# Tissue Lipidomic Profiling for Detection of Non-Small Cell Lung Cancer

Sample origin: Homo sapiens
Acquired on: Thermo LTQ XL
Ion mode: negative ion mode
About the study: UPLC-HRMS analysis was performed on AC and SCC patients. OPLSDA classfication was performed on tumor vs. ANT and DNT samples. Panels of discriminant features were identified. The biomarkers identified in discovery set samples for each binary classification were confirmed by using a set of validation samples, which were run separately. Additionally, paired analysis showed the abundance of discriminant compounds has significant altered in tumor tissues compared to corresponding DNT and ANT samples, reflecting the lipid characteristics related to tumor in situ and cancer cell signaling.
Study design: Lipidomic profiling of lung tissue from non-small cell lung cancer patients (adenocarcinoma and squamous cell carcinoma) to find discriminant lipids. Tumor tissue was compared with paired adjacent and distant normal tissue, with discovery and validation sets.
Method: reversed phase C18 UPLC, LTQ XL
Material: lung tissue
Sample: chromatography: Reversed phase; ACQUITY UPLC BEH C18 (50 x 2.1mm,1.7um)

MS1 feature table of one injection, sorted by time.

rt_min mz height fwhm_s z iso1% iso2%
0.44 455.1019 2.7e6 5 - - -
0.44 549.1671 1.6e6 10 - - -
0.44 727.3997 1.3e6 5 - - -
0.44 617.1543 5.8e5 8 - - -
0.47 248.9600 2.0e8 8 1 4 1
0.47 112.9842 1.8e8 10 1 2 -
0.47 152.9769 2.6e7 9 1 2 107
0.47 330.0780 2.3e7 5 1 10 -
0.47 293.0489 1.6e7 5 1 9 -
0.47 215.0321 1.6e7 8 1 5 34
0.47 181.9650 9.4e6 6 - - -
0.47 102.9554 6.7e6 6 - - -
0.47 170.9432 6.1e6 9 - - -
0.47 334.0754 4.3e6 6 1 12 -
0.47 305.0123 4.3e6 6 - - -
0.47 377.0853 4.0e6 6 1 14 33
0.47 183.9620 3.6e6 5 - - -
0.47 195.0241 3.3e6 6 - - -
0.47 268.8007 3.1e6 5 - - -
0.47 238.9312 3.0e6 6 - - -
0.47 150.8855 3.0e6 5 - - -
0.47 104.9525 3.0e6 6 - - -
0.47 279.0388 2.8e6 6 - - -
0.47 259.9819 2.8e6 6 - - -
0.47 384.9347 2.6e6 5 - - -
0.47 228.9023 2.5e6 5 - - -
0.47 296.8900 2.0e6 5 - - -
0.47 308.0986 2.0e6 10 - - -
0.47 539.1384 2.0e6 6 - - -
0.47 306.9189 1.9e6 5 - - -
0.47 172.9402 1.8e6 6 - - -
0.47 176.0085 1.7e6 6 - - -
0.47 281.0361 1.7e6 6 - - -
0.47 210.8415 1.7e6 5 - - -
0.47 227.9829 1.6e6 6 - - -
0.47 288.8584 1.5e6 5 - - -
0.47 230.8993 1.5e6 5 - - -
0.47 283.9449 1.4e6 5 - - -
0.47 298.8869 1.4e6 5 - - -
0.47 278.8293 1.4e6 10 - - -
0.47 316.9475 1.3e6 6 - - -
0.47 218.8734 1.3e6 5 - - -
0.47 160.9144 1.3e6 5 - - -
0.47 204.9697 1.3e6 6 - - -
0.47 381.0661 1.2e6 5 - - -
0.47 238.0246 1.1e6 6 - - -
0.47 304.8323 1.1e6 5 - - -
0.47 273.0379 1.0e6 10 - - -
0.47 240.9283 1.0e6 6 - - -
0.47 285.9420 1.0e6 5 - - -
0.47 217.0476 9.9e5 5 - - -
0.47 226.9779 9.7e5 10 - - -
0.47 314.8613 9.5e5 5 - - -
0.47 302.8352 9.4e5 5 - - -
0.47 189.0039 9.2e5 6 - - -
0.47 197.9622 9.0e5 6 - - -
0.47 308.9161 8.6e5 5 - - -
0.47 245.0428 8.1e5 8 - - -
0.47 387.1141 8.0e5 10 - - -
0.47 162.9114 7.7e5 5 - - -
0.47 541.1349 7.4e5 6 - - -
0.47 341.1085 7.4e5 11 - - -
0.47 325.0319 7.3e5 6 - - -
0.47 303.0498 6.8e5 6 - - -
0.47 390.8801 6.7e5 6 - - -
0.47 286.0602 6.5e5 10 - - -
0.47 264.0099 6.1e5 6 - - -
0.47 400.9085 6.0e5 6 - - -
0.47 701.1909 5.6e5 6 - - -
0.47 277.0535 5.5e5 6 - - -
0.47 187.1078 5.4e5 8 - - -
0.47 293.9732 5.2e5 6 - - -
0.47 191.0188 4.0e5 10 - - -
0.47 172.9904 3.8e5 8 - - -
0.47 219.0449 3.5e5 8 - - -
0.47 265.0190 3.4e5 10 - - -
0.47 275.0884 3.3e5 11 - - -
0.47 333.0591 2.9e5 8 - - -
0.49 224.9986 5.6e7 8 1 5 2
0.49 124.0061 4.1e7 10 1 2 5
0.49 135.0299 2.8e7 8 1 5 2
0.49 201.0372 2.6e7 6 1 6 -
0.49 157.0107 2.2e7 8 1 4 -
0.49 146.0447 2.1e7 8 1 6 9
0.49 146.9818 1.9e7 6 - - -
0.49 264.9341 1.2e7 6 1 4 7
0.49 269.0876 1.0e7 8 1 10 -
0.49 131.0113 9.7e6 6 - - -
0.49 180.9720 9.6e6 6 - - -
0.49 145.0607 9.2e6 10 1 6 -
0.49 128.0340 8.8e6 11 1 6 -
0.49 267.0733 7.9e6 10 1 11 -
0.49 167.0200 7.7e6 6 - - -
0.49 151.0250 6.8e6 8 - - -
0.49 148.9789 6.2e6 5 - - -
0.49 179.0551 6.0e6 10 1 7 -
0.49 132.0289 5.8e6 10 - - -
0.49 129.0157 4.9e6 8 - - -
0.49 225.9858 4.8e6 6 - - -
0.49 168.0267 4.7e6 8 1 7 -
0.49 243.0618 4.3e6 8 1 8 -
0.49 204.0036 3.7e6 6 - - -
0.49 191.9939 3.4e6 8 - - -
0.49 203.0196 3.3e6 6 - - -
0.49 236.0205 3.2e6 6 - - -
0.49 118.0496 3.2e6 10 - - -
0.49 180.0656 3.1e6 11 - - -
0.49 240.9727 3.0e6 6 - - -
0.49 333.0938 2.8e6 10 - - -
0.49 162.9559 2.8e6 5 - - -
0.49 254.0254 2.8e6 8 - - -
0.49 241.9599 2.6e6 6 - - -
0.49 168.9509 2.5e6 6 - - -
0.49 116.0703 2.4e6 8 - - -
0.49 347.0593 2.3e6 8 - - -
0.49 287.0018 2.1e6 8 - - -
0.49 213.0485 2.1e6 8 - - -
0.49 216.0482 2.1e6 6 - - -
0.49 108.9006 2.1e6 6 - - -
0.49 360.9739 2.0e6 5 - - -
0.49 161.9928 2.0e6 6 - - -
0.49 131.0449 1.9e6 8 - - -
0.49 230.0640 1.9e6 6 - - -
0.49 232.0585 1.8e6 8 - - -
0.49 181.0708 1.8e6 13 - - -
0.49 142.9974 1.7e6 8 - - -
0.49 104.0339 1.7e6 8 - - -
0.49 292.9866 1.6e6 8 - - -
0.49 236.0147 1.6e6 8 - - -
0.49 206.0009 1.6e6 6 - - -
0.49 240.0097 1.6e6 6 1 11 -
0.49 217.0113 1.5e6 6 - - -
0.49 192.9888 1.5e6 6 - - -
0.49 310.1142 1.5e6 6 - - -
0.49 271.1031 1.5e6 8 - - -
0.49 133.0128 1.4e6 8 - - -
0.49 172.0216 1.4e6 8 - - -
0.49 271.0043 1.4e6 6 - - -
0.49 246.9502 1.4e6 8 - - -
0.49 110.8975 1.4e6 6 - - -
0.49 214.0325 1.4e6 8 - - -
0.49 186.0376 1.3e6 8 - - -
0.49 258.0593 1.3e6 6 - - -
0.49 185.9929 1.3e6 6 - - -
0.49 300.0468 1.3e6 8 - - -
0.49 257.0751 1.3e6 6 - - -
0.49 198.0739 1.3e6 6 - - -
0.49 197.9390 1.3e6 6 - - -
0.49 322.8928 1.2e6 6 - - -
0.49 312.8640 1.2e6 6 - - -
0.49 118.9294 1.2e6 8 - - -
0.49 173.0081 1.2e6 10 - - -
0.49 150.0409 1.2e6 10 - - -
0.49 254.9053 1.1e6 6 - - -
0.49 196.9461 1.1e6 8 - - -
0.49 170.9466 1.1e6 6 - - -
0.49 299.9187 1.1e6 6 - - -
0.49 335.0604 1.1e6 8 - - -
0.49 248.0536 1.1e6 8 - - -
0.49 205.0167 1.1e6 6 - - -
0.49 280.0415 1.0e6 6 - - -
0.49 298.9317 1.0e6 5 - - -
0.49 161.0444 1.0e6 11 - - -
0.49 186.9172 1.0e6 6 - - -
0.49 214.9697 1.0e6 5 - - -
0.49 211.9700 9.9e5 6 - - -
0.49 244.8763 9.8e5 6 - - -
0.49 282.0841 9.7e5 8 - - -
0.49 132.0112 9.7e5 8 - - -
0.49 247.0444 9.6e5 6 - - -
0.49 243.9574 9.5e5 6 - - -
0.49 189.9878 9.1e5 8 - - -
0.49 190.0535 9.1e5 6 - - -
0.49 500.2127 9.0e5 6 1 45 -
0.49 216.0304 8.7e5 8 - - -
0.49 127.0500 8.7e5 8 - - -
0.49 263.0403 8.6e5 6 - - -
0.49 231.0625 8.3e5 10 - - -
0.49 308.9607 8.2e5 6 - - -
0.49 369.1553 7.9e5 6 - - -
0.49 139.9833 7.9e5 10 - - -
0.49 171.0628 7.8e5 10 - - -
0.49 164.9530 7.8e5 5 - - -
0.49 209.0659 7.5e5 10 - - -
0.49 163.9899 7.3e5 6 - - -
0.49 273.0801 7.2e5 6 - - -
0.49 195.0501 7.2e5 13 - - -
0.49 240.0485 7.0e5 6 - - -
0.49 332.9214 6.8e5 8 - - -
0.49 263.0018 6.8e5 8 - - -
0.49 431.1404 6.7e5 8 - - -
0.49 219.9777 6.5e5 6 - - -
0.49 257.9341 6.2e5 5 - - -
0.49 315.0242 6.2e5 6 - - -
0.49 174.0873 6.2e5 8 - - -
0.49 380.0822 6.0e5 6 - - -
0.49 383.0707 5.9e5 8 - - -
0.49 196.0218 5.9e5 6 - - -
0.49 130.0609 5.8e5 6 - - -
0.49 171.0069 5.8e5 6 - - -
